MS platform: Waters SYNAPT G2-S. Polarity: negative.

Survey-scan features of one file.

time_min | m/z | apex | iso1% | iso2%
12.29 | 348.997 | 2.1e2 | - | -
12.31 | 207.994 | 3.0e2 | - | -
12.33 | 351.013 | 2.3e2 | - | -
12.33 | 283.984 | 2.3e2 | - | -
12.33 | 143.035 | 2.3e2 | - | -
12.34 | 400.998 | 3.9e2 | - | -
12.36 | 280.971 | 3.5e2 | - | -
12.36 | 198.944 | 2.3e2 | - | -
12.38 | 381.226 | 2.3e3 | 19 | 7
12.38 | 106.040 | 4.3e2 | - | -
12.38 | 134.035 | 2.3e2 | - | -
12.38 | 228.977 | 2.2e2 | - | -
12.39 | 322.890 | 3.5e2 | - | -
12.41 | 320.031 | 2.5e2 | - | -
12.41 | 322.043 | 2.1e2 | - | -
12.47 | 309.168 | 5.3e2 | - | -
12.47 | 134.893 | 4.6e2 | - | -
12.47 | 392.225 | 2.1e2 | - | -
12.51 | 327.188 | 2.6e2 | - | -
12.53 | 393.165 | 5.7e2 | - | -
12.53 | 367.006 | 2.2e2 | - | -
12.54 | 353.194 | 4.2e2 | - | -
12.56 | 326.184 | 1.7e3 | - | -
12.56 | 121.029 | 3.1e2 | - | -
12.56 | 124.944 | 2.3e2 | - | -
12.58 | 415.219 | 6.6e2 | - | -
12.58 | 425.358 | 5.4e2 | - | -
12.58 | 183.011 | 2.8e2 | - | -
12.61 | 327.177 | 5.5e2 | - | -
12.61 | 465.297 | 2.9e2 | - | -
12.63 | 415.220 | 6.6e2 | 27 | -
12.63 | 483.267 | 4.0e2 | - | -
12.63 | 351.216 | 2.8e2 | - | -
12.63 | 423.978 | 2.4e2 | - | -
12.66 | 425.251 | 1.1e3 | 19 | -
12.66 | 200.996 | 3.0e2 | - | -
12.66 | 341.137 | 2.3e2 | - | -
12.71 | 321.207 | 1.7e3 | 33 | -
12.71 | 131.036 | 4.3e2 | - | -
12.71 | 207.992 | 3.2e2 | - | -
12.74 | 393.168 | 4.3e2 | - | -
12.74 | 327.181 | 3.4e2 | - | -
12.76 | 280.969 | 3.0e2 | - | -
12.78 | 353.030 | 2.6e2 | - | -
12.81 | 195.037 | 2.6e2 | - | -
12.81 | 103.014 | 2.4e2 | - | -
12.81 | 147.068 | 2.2e2 | - | -
12.84 | 469.278 | 4.8e2 | - | -
12.84 | 362.232 | 2.8e2 | - | -
12.84 | 423.984 | 2.7e2 | - | -
12.84 | 808.538 | 2.5e2 | - | -
12.86 | 349.202 | 4.3e2 | - | -
12.89 | 337.034 | 2.9e2 | - | -
12.91 | 200.497 | 6.8e2 | - | -
12.91 | 424.974 | 2.8e2 | - | -
12.93 | 415.222 | 4.5e2 | - | -
12.93 | 860.573 | 2.7e2 | - | -
12.93 | 222.980 | 2.6e2 | - | -
12.93 | 865.491 | 2.1e2 | - | -
12.94 | 205.978 | 2.9e2 | - | -
12.96 | 130.040 | 4.4e2 | - | -
12.96 | 145.051 | 2.4e2 | - | -
12.98 | 120.056 | 3.6e2 | - | -
12.98 | 168.002 | 3.2e2 | - | -
12.99 | 187.096 | 2.5e2 | - | -
13.04 | 209.027 | 2.1e2 | - | -
13.09 | 439.375 | 3.5e2 | - | -
13.09 | 322.894 | 3.3e2 | - | -
13.09 | 438.972 | 2.6e2 | - | -
13.09 | 224.001 | 2.3e2 | - | -
13.09 | 551.043 | 2.2e2 | - | -
13.11 | 134.035 | 2.2e2 | - | -
13.13 | 681.525 | 2.6e2 | - | -
13.14 | 356.157 | 2.2e2 | - | -
13.16 | 341.197 | 2.2e2 | - | -
13.16 | 353.141 | 2.2e2 | - | -
13.18 | 481.422 | 3.2e2 | - | -
13.18 | 454.967 | 2.4e2 | - | -
13.21 | 365.233 | 5.4e2 | - | -
13.21 | 326.184 | 3.5e2 | - | -
13.21 | 124.051 | 2.4e2 | - | -
13.22 | 353.197 | 4.3e2 | - | -
13.24 | 147.067 | 3.7e2 | - | -
13.27 | 339.197 | 2.8e3 | 28 | 7
13.27 | 293.176 | 1.1e3 | 33 | -
13.29 | 309.172 | 6.6e2 | - | -
13.29 | 168.988 | 6.0e2 | - | -
13.29 | 483.268 | 5.2e2 | 22 | -
13.29 | 100.934 | 3.8e2 | - | -
13.29 | 149.994 | 3.6e2 | - | -
13.29 | 567.015 | 2.1e2 | - | -
13.31 | 348.999 | 4.3e3 | 9 | -
13.31 | 160.017 | 4.3e3 | - | -
13.31 | 306.917 | 4.2e3 | - | -
13.31 | 454.966 | 4.1e3 | - | -
13.31 | 199.006 | 3.2e3 | - | -
13.31 | 377.066 | 3.1e3 | 19 | -
13.31 | 367.010 | 3.1e3 | - | -
13.31 | 268.036 | 3.1e3 | - | -
13.31 | 165.999 | 3.0e3 | 21 | -
13.31 | 529.059 | 2.9e3 | 18 | -
13.31 | 228.009 | 2.6e3 | - | -
13.31 | 258.990 | 2.6e3 | - | -
13.31 | 269.043 | 2.4e3 | - | -
13.31 | 454.947 | 2.3e3 | - | -
13.31 | 333.005 | 2.3e3 | - | -
13.31 | 335.020 | 2.2e3 | - | -
13.31 | 215.001 | 2.0e3 | - | -
13.31 | 222.980 | 1.6e3 | - | -
13.31 | 351.050 | 1.6e3 | - | -
13.31 | 214.975 | 1.5e3 | - | -
13.31 | 351.015 | 1.4e3 | - | -
13.31 | 206.984 | 1.3e3 | - | -
13.31 | 116.928 | 1.3e3 | - | -
13.31 | 468.946 | 1.3e3 | - | -
13.31 | 121.029 | 1.2e3 | - | -
13.31 | 352.021 | 1.2e3 | - | -
13.31 | 338.039 | 1.2e3 | - | -
13.31 | 252.042 | 1.1e3 | - | -
13.31 | 479.003 | 1.1e3 | - | -
13.31 | 231.014 | 1.1e3 | - | -
13.31 | 432.985 | 1.0e3 | - | -
13.31 | 450.936 | 1.0e3 | - | -
13.31 | 176.013 | 8.5e2 | - | -
13.31 | 167.006 | 8.1e2 | - | -
13.31 | 175.004 | 8.1e2 | - | -
13.31 | 139.040 | 7.7e2 | - | -
13.31 | 395.005 | 7.3e2 | - | -
13.31 | 119.049 | 6.7e2 | - | -
13.31 | 135.970 | 6.0e2 | - | -
13.31 | 434.942 | 5.9e2 | - | -
13.31 | 222.998 | 5.9e2 | - | -
13.31 | 206.975 | 5.9e2 | - | -
13.31 | 123.008 | 5.4e2 | - | -
13.31 | 386.955 | 5.3e2 | - | -
13.31 | 218.011 | 4.9e2 | - | -
13.31 | 203.972 | 4.9e2 | - | -
13.31 | 315.050 | 4.8e2 | - | -
13.31 | 220.992 | 4.8e2 | - | -
13.31 | 379.011 | 4.2e2 | - | -
13.31 | 245.011 | 3.6e2 | - | -
13.31 | 248.970 | 3.6e2 | - | -
13.31 | 541.022 | 3.6e2 | - | -
13.31 | 296.945 | 3.1e2 | - | -
13.31 | 500.988 | 3.0e2 | - | -
13.31 | 223.988 | 2.9e2 | - | -
13.33 | 280.971 | 1.2e3 | - | -
13.33 | 551.041 | 8.3e2 | - | -
13.33 | 305.966 | 6.8e2 | - | -
13.33 | 204.029 | 6.1e2 | - | -
13.33 | 228.977 | 4.0e2 | - | -
13.33 | 171.957 | 3.2e2 | - | -
13.34 | 180.972 | 1.8e3 | - | -
13.34 | 296.615 | 6.6e2 | - | -
13.34 | 571.282 | 6.1e2 | - | -
13.34 | 595.282 | 4.8e2 | - | -
13.39 | 322.884 | 2.1e3 | - | -
13.39 | 232.889 | 7.3e2 | - | -
13.39 | 212.982 | 4.3e2 | - | -
13.41 | 130.966 | 3.7e3 | - | -
13.41 | 146.960 | 1.3e3 | - | -
13.41 | 242.941 | 3.7e2 | - | -
13.42 | 955.438 | 1.3e3 | 53 | -
13.42 | 310.868 | 4.7e2 | - | -
13.42 | 102.971 | 2.2e2 | - | -
13.44 | 500.219 | 7.6e2 | 77 | -
13.47 | 116.928 | 8.4e2 | - | -
13.47 | 525.027 | 6.1e2 | - | -
13.47 | 353.034 | 2.8e2 | - | -
13.47 | 154.895 | 2.3e2 | - | -
13.49 | 529.060 | 1.9e3 | 31 | 10
13.49 | 200.985 | 2.5e2 | - | -
13.51 | 200.992 | 4.0e2 | - | -
13.51 | 541.025 | 3.7e2 | - | -
13.51 | 166.924 | 2.6e2 | - | -
13.51 | 320.932 | 2.5e2 | - | -
13.53 | 199.996 | 3.2e3 | 17 | -
13.53 | 321.040 | 1.3e3 | - | -
13.53 | 218.995 | 8.7e2 | - | -
13.53 | 422.977 | 6.0e2 | - | -
13.53 | 164.926 | 5.0e2 | - | -
13.53 | 173.997 | 4.1e2 | - | -
13.53 | 320.034 | 3.2e2 | - | -
13.53 | 213.973 | 3.1e2 | - | -
13.53 | 294.884 | 2.4e2 | - | -
13.54 | 204.980 | 8.6e2 | - | -
13.54 | 400.994 | 5.1e2 | - | -
13.54 | 228.008 | 3.4e2 | - | -
13.54 | 204.030 | 2.7e2 | - | -
13.54 | 160.017 | 2.6e2 | - | -
13.54 | 337.036 | 2.6e2 | - | -
13.54 | 313.058 | 2.3e2 | - | -
13.57 | 411.973 | 1.6e3 | - | -
13.57 | 162.839 | 6.0e2 | - | -
13.57 | 160.842 | 5.1e2 | - | -
13.57 | 170.883 | 3.0e2 | - | -
13.57 | 215.990 | 2.3e2 | - | -
13.57 | 164.835 | 2.2e2 | - | -
13.57 | 121.029 | 2.2e2 | - | -
13.59 | 180.922 | 6.9e2 | - | -
